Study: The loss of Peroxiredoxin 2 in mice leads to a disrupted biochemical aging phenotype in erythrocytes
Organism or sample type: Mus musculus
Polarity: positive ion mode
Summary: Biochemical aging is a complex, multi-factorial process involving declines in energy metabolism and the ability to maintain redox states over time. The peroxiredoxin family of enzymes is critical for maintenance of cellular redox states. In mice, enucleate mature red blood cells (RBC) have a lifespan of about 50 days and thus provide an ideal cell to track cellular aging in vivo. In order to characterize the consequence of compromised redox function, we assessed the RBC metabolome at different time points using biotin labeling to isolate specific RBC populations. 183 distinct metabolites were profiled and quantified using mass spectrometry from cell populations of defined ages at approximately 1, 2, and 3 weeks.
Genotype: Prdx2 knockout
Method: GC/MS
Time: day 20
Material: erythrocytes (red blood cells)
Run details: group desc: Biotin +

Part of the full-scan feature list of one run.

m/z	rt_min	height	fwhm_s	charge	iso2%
110.2	14.73	8.8e5	2	-	-
68.2	14.73	8.8e5	2	-	-
246.3	14.73	8.6e5	2	-	-
70.2	14.73	8.6e5	2	-	-
72.0	14.73	8.6e5	2	-	-
191.2	14.73	8.5e5	2	-	-
85.1	14.73	7.9e5	2	-	-
56.2	14.73	7.8e5	2	-	-
273.4	14.73	7.6e5	1	-	-
227.2	14.73	7.3e5	1	-	-
229.3	14.73	7.3e5	1	1	-
206.3	14.73	7.2e5	4	-	-
200.3	14.73	7.2e5	1	-	-
325.3	14.73	7.2e5	1	-	-
80.2	14.73	6.9e5	2	-	-
181.2	14.73	6.9e5	1	-	-
174.2	14.73	6.8e5	1	-	-
245.3	14.73	6.3e5	1	-	-
90.3	14.73	6.2e5	1	-	-
340.5	14.73	6.0e5	2	-	-
228.2	14.73	6.0e5	2	-	-
141.1	14.73	5.6e5	2	-	-
172.3	14.73	5.5e5	1	-	-
103.1	14.73	5.4e5	1	-	-
283.3	14.73	5.4e5	2	1	29
197.2	14.73	5.3e5	1	-	-
195.2	14.73	5.2e5	1	-	-
339.5	14.73	5.0e5	1	-	-
366.1	14.73	4.9e5	2	-	-
101.0	14.73	4.8e5	1	-	-
53.1	14.73	4.7e5	1	-	-
104.1	14.73	4.6e5	2	-	-
169.2	14.73	4.6e5	2	-	-
204.3	14.73	4.6e5	2	-	-
78.1	14.73	4.6e5	1	-	-
196.2	14.73	4.5e5	1	-	-
156.1	14.73	4.2e5	1	-	-
183.2	14.73	4.2e5	1	-	-
188.3	14.73	4.2e5	2	-	-
186.3	14.73	4.2e5	2	-	-
176.2	14.73	4.1e5	2	-	-
241.3	14.73	4.0e5	2	-	-
311.3	14.73	4.0e5	2	-	-
182.2	14.73	3.9e5	1	-	-
198.3	14.73	3.9e5	1	-	-
313.4	14.73	3.8e5	1	-	-
231.3	14.73	3.7e5	1	-	-
254.2	14.73	3.7e5	1	-	-
302.4	14.73	3.7e5	2	-	-
61.0	14.73	3.6e5	1	-	-
89.1	14.73	3.4e5	1	-	-
299.3	14.73	3.4e5	1	-	-
456.5	14.73	3.3e5	1	-	-
233.3	14.73	8.2e5	2	-	-
206.6	14.80	4.4e5	2	-	-
72.4	14.99	3.5e5	2	-	-
146.6	15.09	3.6e5	2	-	-
206.3	15.13	3.5e5	4	-	-
206.3	15.29	4.5e5	5	-	-
280.6	15.29	3.3e5	2	-	-
72.5	15.46	4.0e5	3	-	-
206.3	15.50	3.7e5	3	-	-
206.2	15.57	3.8e5	9	-	-
311.3	15.93	3.9e5	4	-	-
191.1	15.95	4.0e5	69	-	-
309.3	16.01	3.6e5	3	-	-
206.4	16.01	4.1e5	3	-	-
206.3	16.14	3.6e5	4	-	-
206.4	16.31	5.6e5	2	-	-
280.7	16.33	3.7e5	2	-	-
311.3	16.39	7.9e5	1	-	-
206.1	16.53	3.9e5	5	-	-
206.3	16.78	5.7e5	6	-	-
206.1	17.13	3.6e5	6	-	-
191.1	17.16	3.9e5	42	-	-
206.2	17.21	3.3e5	3	-	-
206.2	17.47	4.3e5	8	-	-
206.3	17.75	4.5e5	3	-	-
72.4	17.78	3.9e5	6	-	-
72.6	17.96	7.6e5	2	-	-
